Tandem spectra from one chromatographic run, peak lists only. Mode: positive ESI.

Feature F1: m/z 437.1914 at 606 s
**S (above 40% of base peak)** 437.189
**M (10-40%)** 123.012
**W (below 10%)** 90.946, 137.070, 168.084, 177.067, 179.047, 193.062, 205.026, 205.067, 209.061, 221.096, 222.067, 223.074, 235.119, 267.106, 277.128, 303.107, 307.151, 351.164, 375.170, 377.145, 377.191, 379.168, 381.179, 391.207, 435.193, 435.228

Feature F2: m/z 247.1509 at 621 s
**S (above 40% of base peak)** 124.060
**M (10-40%)** 148.063
**W (below 10%)** 83.025, 116.928, 118.947, 135.944, 136.962, 146.960, 149.068, 165.088

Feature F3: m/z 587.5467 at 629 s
**S (above 40% of base peak)** 587.548
**W (below 10%)** 109.036, 123.013, 155.048, 181.063, 183.040, 184.869, 197.062, 211.081, 231.084, 237.095, 249.097, 251.082, 253.085, 267.108, 283.099, 329.152, 347.249, 349.156, 399.193, 474.321, 516.305, 584.289, 584.462, 585.287, 585.383, 585.448, 585.525

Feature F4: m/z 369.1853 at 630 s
**S (above 40% of base peak)** 123.012, 137.033, 165.027, 181.063, 193.063, 237.091, 367.199
**M (10-40%)** 121.035, 132.958, 139.052, 159.090, 163.048, 179.046, 179.085, 181.023, 183.042, 197.090, 201.106, 209.059, 235.073, 253.126, 255.111, 279.117, 307.139, 309.086, 309.121, 311.135, 367.161

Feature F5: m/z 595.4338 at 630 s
**S (above 40% of base peak)** 317.200, 339.184, 595.435
**M (10-40%)** 127.049, 175.090, 181.062, 189.107, 209.062, 281.174, 299.191, 300.192, 310.301, 318.206, 340.189, 593.283
**W (below 10%)** 123.012, 123.054, 149.072, 163.086, 173.077, 191.124, 235.116, 237.091, 241.142, 293.122, 295.141, 423.230, 593.333

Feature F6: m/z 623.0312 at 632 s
**S (above 40% of base peak)** 317.200, 339.183, 540.004, 621.450, 623.033
**M (10-40%)** 175.088, 189.106, 299.187, 318.204, 340.186, 393.964, 455.982, 475.992, 477.986, 558.015
**W (below 10%)** 127.048, 135.090, 149.070, 161.075, 163.088, 177.068, 241.140, 281.178, 331.947, 351.949, 413.969, 415.966, 541.008

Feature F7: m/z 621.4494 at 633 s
**S (above 40% of base peak)** 317.200, 339.183, 477.987, 540.005, 621.448
**M (10-40%)** 175.090, 189.107, 299.190, 318.203, 340.188, 393.962, 413.969, 415.968, 455.981, 475.987, 541.004, 558.016, 619.446
**W (below 10%)** 123.015, 127.048, 135.053, 241.142, 281.175, 289.930, 291.929, 331.940, 351.957, 619.370

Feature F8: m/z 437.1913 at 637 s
**S (above 40% of base peak)** 437.189
**M (10-40%)** 435.228
**W (below 10%)** 123.014, 134.976, 145.083, 163.049, 177.069, 179.048, 179.083, 193.061, 205.067, 209.060, 210.066, 235.078, 239.076, 249.096, 251.115, 263.113, 263.148, 265.091, 267.106, 291.145, 349.148, 361.157, 379.202, 434.173, 435.190, 435.308

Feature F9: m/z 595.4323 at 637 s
**S (above 40% of base peak)** 317.199, 339.182, 595.432
**M (10-40%)** 127.047, 175.089, 189.107, 195.118, 237.095, 241.143, 281.177, 299.188, 318.205
**W (below 10%)** 95.056, 109.034, 149.072, 159.058, 159.092, 161.073, 181.060, 235.114, 259.153, 271.194, 293.127, 300.197, 340.187, 341.200, 365.184, 593.325

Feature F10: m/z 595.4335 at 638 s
**S (above 40% of base peak)** 175.090, 317.200, 339.183, 595.433
**M (10-40%)** 123.013, 123.050, 127.048, 135.054, 161.072, 189.106, 235.114, 241.142, 299.187, 310.301, 318.205, 593.292, 593.326
**W (below 10%)** 109.035, 109.070, 149.072, 159.090, 163.050, 177.068, 181.062, 209.057, 235.079, 251.113, 340.185

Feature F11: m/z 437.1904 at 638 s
**S (above 40% of base peak)** 437.187
**W (below 10%)** 123.013, 165.064, 179.048, 193.064, 204.043, 205.064, 207.044, 209.064, 221.098, 223.085, 237.094, 251.106, 265.091, 267.106, 279.106, 295.105, 305.121, 307.142, 321.155, 349.154, 369.180, 377.181, 379.200, 381.179, 434.370, 435.194, 435.232

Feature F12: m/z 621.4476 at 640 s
**S (above 40% of base peak)** 317.201, 339.184, 540.004, 621.449
**M (10-40%)** 127.049, 149.071, 161.072, 175.090, 189.107, 241.143, 299.188, 318.205, 340.189, 393.964, 415.965, 455.982, 475.992, 477.982, 558.014, 619.433
**W (below 10%)** 109.035, 123.053, 125.067, 281.176, 331.939, 351.952, 413.973, 541.012

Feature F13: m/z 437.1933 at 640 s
**S (above 40% of base peak)** 437.189
**W (below 10%)** 121.032, 123.014, 163.049, 177.064, 181.058, 191.049, 193.061, 209.061, 221.096, 237.092, 237.129, 251.074, 251.112, 267.111, 277.124, 291.181, 293.124, 295.138, 303.110, 323.136, 349.150, 367.166, 369.196, 377.153, 434.259, 435.221, 435.260

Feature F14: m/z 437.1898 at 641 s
**S (above 40% of base peak)** 437.188
**W (below 10%)** 123.014, 179.083, 181.062, 184.871, 191.048, 197.058, 205.065, 209.057, 223.077, 235.114, 237.093, 251.112, 265.091, 279.107, 289.157, 293.123, 295.145, 303.109, 307.139, 323.138, 325.157, 349.186, 377.188, 377.218, 434.267, 435.226, 435.271

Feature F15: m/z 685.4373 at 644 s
**S (above 40% of base peak)** 685.437
**M (10-40%)** 683.551
**W (below 10%)** 123.013, 195.078, 209.060, 237.097, 267.109, 279.113, 293.162, 295.143, 309.124, 323.135, 351.002, 355.180, 369.197, 385.174, 437.189, 441.205, 483.251, 613.553, 627.566, 628.571, 682.273, 682.558, 683.327, 683.383, 683.425, 683.628

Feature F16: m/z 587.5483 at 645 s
**S (above 40% of base peak)** 587.549
**M (10-40%)** 585.447
**W (below 10%)** 90.943, 123.015, 167.017, 183.042, 184.871, 193.060, 194.073, 197.058, 216.902, 226.938, 237.055, 237.096, 261.131, 267.109, 309.153, 323.139, 329.160, 357.188, 393.205, 395.199, 423.198, 529.382, 531.242, 584.304, 585.306, 585.530

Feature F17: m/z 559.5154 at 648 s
**S (above 40% of base peak)** 559.516
**M (10-40%)** 557.500
**W (below 10%)** 90.944, 121.036, 123.015, 137.029, 158.940, 175.008, 179.047, 181.065, 191.011, 195.078, 209.061, 223.079, 239.119, 251.110, 265.092, 295.109, 295.142, 303.117, 309.098, 343.184, 353.184, 357.111, 497.309, 557.230, 557.278, 557.418

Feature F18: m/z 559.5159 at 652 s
**S (above 40% of base peak)** 559.514
**W (below 10%)** 123.013, 137.029, 158.941, 181.061, 195.079, 197.066, 209.098, 219.081, 226.937, 235.115, 237.093, 267.101, 277.163, 285.113, 295.144, 305.159, 325.149, 333.156, 350.194, 393.219, 409.214, 519.245, 556.487, 557.247, 557.386, 557.439, 557.503

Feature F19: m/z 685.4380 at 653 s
**S (above 40% of base peak)** 685.437
**W (below 10%)** 137.032, 188.993, 191.048, 197.056, 211.030, 211.080, 221.098, 223.080, 237.091, 251.113, 265.095, 267.107, 271.096, 310.125, 323.125, 329.146, 369.183, 381.177, 437.189, 438.198, 585.512, 682.237, 682.542, 683.284, 683.360, 683.453, 683.555

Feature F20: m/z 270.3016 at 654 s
**S (above 40% of base peak)** 270.302
**M (10-40%)** 186.201, 226.235
**W (below 10%)** 102.097, 114.100, 203.050, 268.255

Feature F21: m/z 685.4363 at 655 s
**S (above 40% of base peak)** 685.439
**W (below 10%)** 137.031, 153.028, 158.940, 179.085, 195.082, 197.061, 204.039, 209.059, 219.044, 223.080, 225.058, 237.093, 293.119, 295.103, 295.137, 307.138, 307.197, 329.145, 355.169, 569.486, 625.547, 627.571, 682.642, 683.340, 683.414, 683.488, 683.569

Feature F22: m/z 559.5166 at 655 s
**S (above 40% of base peak)** 559.515
**W (below 10%)** 90.946, 123.012, 132.963, 158.944, 181.063, 190.030, 193.068, 195.079, 209.056, 249.095, 253.126, 269.115, 289.120, 323.136, 327.130, 363.172, 371.166, 425.212, 427.223, 501.286, 556.278, 557.197, 557.291, 557.328, 557.394, 557.456, 557.491

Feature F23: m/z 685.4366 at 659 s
**S (above 40% of base peak)** 685.436
**W (below 10%)** 683.612

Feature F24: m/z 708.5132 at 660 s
**S (above 40% of base peak)** 495.263, 551.327, 607.391, 608.394, 663.453, 664.456
**M (10-40%)** 439.199, 496.266, 552.330
**W (below 10%)** 181.060, 440.205, 497.273, 553.334, 609.395, 665.459, 705.518

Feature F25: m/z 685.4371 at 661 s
**S (above 40% of base peak)** 685.437

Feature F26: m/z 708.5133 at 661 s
**S (above 40% of base peak)** 495.263, 551.327, 607.391, 663.454
**M (10-40%)** 439.200, 496.266, 552.330, 608.394, 664.456
**W (below 10%)** 440.200, 497.268, 553.333, 609.397, 665.459, 708.515

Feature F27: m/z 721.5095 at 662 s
**S (above 40% of base peak)** 685.436
**M (10-40%)** 495.262, 551.326, 607.390
**W (below 10%)** 439.196, 496.263, 552.331, 608.392, 663.453, 664.457, 686.442

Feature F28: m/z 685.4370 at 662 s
**S (above 40% of base peak)** 685.437

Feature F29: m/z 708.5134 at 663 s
**S (above 40% of base peak)** 495.262, 551.327, 607.390, 663.454
**M (10-40%)** 439.199, 496.266, 552.330, 608.393, 664.457
**W (below 10%)** 440.201, 497.268, 553.331, 609.397, 665.461

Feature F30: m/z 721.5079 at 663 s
**S (above 40% of base peak)** 685.437
**M (10-40%)** 495.262, 551.328, 607.390
**W (below 10%)** 496.268, 552.330, 608.393, 663.456, 664.460, 686.442

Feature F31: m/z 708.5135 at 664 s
**S (above 40% of base peak)** 495.263, 551.326, 552.331, 607.390, 608.395, 663.454
**M (10-40%)** 439.199, 496.267, 664.458
**W (below 10%)** 383.131, 440.197, 497.270, 553.334, 609.400, 665.460

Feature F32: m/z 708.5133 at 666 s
**S (above 40% of base peak)** 495.262, 551.327, 607.392, 608.394, 663.455
**M (10-40%)** 439.196, 496.265, 552.331, 609.402, 664.457
**W (below 10%)** 124.996, 137.030, 181.062, 223.077, 226.933, 307.097, 317.171, 379.162, 383.142, 437.190, 440.204, 497.271, 553.336, 554.331, 665.462, 705.476, 706.362, 706.413

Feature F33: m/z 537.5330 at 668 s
**S (above 40% of base peak)** 282.266
**M (10-40%)** 281.281, 283.269, 299.293
**W (below 10%)** 284.273, 300.298, 537.528

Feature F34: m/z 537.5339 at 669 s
**S (above 40% of base peak)** 282.267
**M (10-40%)** 281.282, 283.270, 299.293
**W (below 10%)** 284.274, 300.299, 535.314, 537.532

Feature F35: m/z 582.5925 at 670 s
**S (above 40% of base peak)** 282.266, 299.294
**M (10-40%)** 281.282, 283.270, 300.297, 537.532
**W (below 10%)** 123.015, 223.077, 310.300, 538.533, 580.596, 580.637

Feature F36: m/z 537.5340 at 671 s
**S (above 40% of base peak)** 282.266
**M (10-40%)** 281.281, 283.269, 299.293
**W (below 10%)** 123.013, 177.065, 179.048, 223.080, 235.113, 237.094, 251.110, 295.136, 300.293, 307.141, 311.282, 323.135, 535.302

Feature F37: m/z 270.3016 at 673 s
**S (above 40% of base peak)** 270.302
**M (10-40%)** 186.200
**W (below 10%)** 69.034, 83.053, 102.096, 137.068, 184.185, 187.206, 204.043, 212.219, 226.235, 230.118, 254.230

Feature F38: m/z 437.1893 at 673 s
**S (above 40% of base peak)** 437.188
**W (below 10%)** 113.031, 123.014, 163.049, 177.068, 179.045, 179.084, 181.063, 204.042, 205.065, 209.060, 221.098, 235.112, 237.090, 251.072, 253.086, 277.128, 291.107, 347.173, 349.188, 363.169, 369.198, 375.201, 434.210, 435.151, 435.195, 435.227, 435.270

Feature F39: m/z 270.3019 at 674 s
**S (above 40% of base peak)** 270.302
**M (10-40%)** 186.201, 226.235
**W (below 10%)** 83.052, 102.097, 128.121, 148.063, 187.206, 204.043, 211.076, 230.124, 254.231, 268.248

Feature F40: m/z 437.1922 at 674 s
**S (above 40% of base peak)** 437.189
**M (10-40%)** 209.061
**W (below 10%)** 123.012, 146.979, 177.069, 179.053, 179.085, 184.869, 191.044, 193.066, 225.051, 249.097, 251.079, 251.106, 263.113, 267.108, 309.119, 321.157, 325.148, 349.185, 367.132, 369.198, 371.186, 377.151, 377.190, 379.199, 435.224, 435.264

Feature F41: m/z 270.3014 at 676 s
**S (above 40% of base peak)** 186.201, 270.301
**M (10-40%)** 226.240
**W (below 10%)** 95.053, 102.097, 133.956, 184.185, 185.190, 187.205, 202.027, 204.044, 227.239, 230.124, 268.242

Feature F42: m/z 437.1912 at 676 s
**S (above 40% of base peak)** 437.188
**W (below 10%)** 123.012, 149.031, 177.067, 179.081, 193.059, 209.060, 221.100, 233.020, 233.099, 235.111, 238.108, 249.098, 251.074, 251.109, 267.103, 277.122, 291.180, 303.113, 307.133, 315.104, 323.136, 349.153, 369.190, 379.163, 379.200, 435.216, 435.273

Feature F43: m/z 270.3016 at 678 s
**S (above 40% of base peak)** 270.302
**M (10-40%)** 186.201
**W (below 10%)** 93.040, 184.188, 187.201, 204.042, 226.235, 227.240, 230.128

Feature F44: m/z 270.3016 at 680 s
**S (above 40% of base peak)** 270.302
**M (10-40%)** 186.202, 226.235
**W (below 10%)** 102.097, 110.072, 114.098, 187.203, 204.040, 227.239

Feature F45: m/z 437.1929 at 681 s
**S (above 40% of base peak)** 437.189
**W (below 10%)** 123.011, 162.974, 177.067, 179.086, 191.048, 197.060, 207.081, 209.059, 221.099, 223.076, 225.056, 235.073, 237.096, 251.107, 265.091, 267.104, 268.113, 307.141, 321.149, 367.164, 369.200, 377.185, 377.220, 379.205, 435.168, 435.235, 435.300

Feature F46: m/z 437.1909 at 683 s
**S (above 40% of base peak)** 437.188
**M (10-40%)** 209.059, 435.191
**W (below 10%)** 123.013, 123.056, 134.975, 146.955, 179.047, 181.062, 191.046, 193.066, 204.036, 207.084, 237.096, 239.073, 263.117, 265.088, 267.105, 275.148, 293.164, 295.139, 303.155, 349.185, 367.166, 369.184, 435.238, 435.266, 435.304

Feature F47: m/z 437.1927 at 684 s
**S (above 40% of base peak)** 437.189
**M (10-40%)** 123.015, 181.061, 293.119, 435.185
**W (below 10%)** 111.051, 121.036, 137.033, 163.051, 193.065, 207.081, 209.056, 222.102, 223.076, 249.098, 251.077, 253.088, 265.085, 265.127, 295.138, 349.154, 351.164, 369.190, 375.206, 381.187, 391.198, 434.294, 435.226

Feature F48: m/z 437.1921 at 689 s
**S (above 40% of base peak)** 437.187
**M (10-40%)** 251.112, 435.272
**W (below 10%)** 121.036, 151.014, 172.996, 177.064, 179.045, 179.083, 184.867, 191.011, 195.078, 209.059, 223.076, 235.115, 237.094, 265.092, 267.104, 293.125, 305.160, 307.139, 309.120, 369.191, 371.169, 377.154, 377.187, 435.186, 435.226

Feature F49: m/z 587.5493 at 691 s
**S (above 40% of base peak)** 587.548
**W (below 10%)** 90.946, 123.015, 137.030, 151.008, 158.941, 160.995, 179.045, 191.046, 207.080, 223.079, 226.930, 239.072, 245.060, 251.076, 259.075, 267.109, 315.066, 315.162, 341.152, 387.201, 441.189, 519.268, 529.464, 585.286, 585.365, 585.445, 585.524

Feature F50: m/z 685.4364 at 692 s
**S (above 40% of base peak)** 685.435
**W (below 10%)** 123.015, 137.035, 158.939, 175.011, 179.080, 181.059, 195.076, 209.061, 226.935, 233.096, 237.091, 239.075, 243.933, 249.093, 251.113, 293.124, 309.120, 323.139, 337.162, 381.179, 383.165, 437.188, 495.265, 683.253, 683.352, 683.412, 683.625

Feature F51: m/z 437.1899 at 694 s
**S (above 40% of base peak)** 437.190
**W (below 10%)** 123.013, 124.994, 163.050, 164.060, 175.016, 181.063, 193.062, 205.066, 207.082, 209.059, 235.075, 235.117, 265.091, 267.105, 277.128, 279.149, 291.185, 295.149, 301.089, 303.106, 323.135, 333.196, 351.172, 377.182, 435.195, 435.225, 435.267

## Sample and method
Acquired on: maXis
Material: cembrane diterpene reference compounds
Run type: standard
Extract: dichloromethane-methanol (1:1)
Method: C18 reverse phase, ESI positive, maXis
Dataset: Sarcophyton coral samples from Palau
Keywords: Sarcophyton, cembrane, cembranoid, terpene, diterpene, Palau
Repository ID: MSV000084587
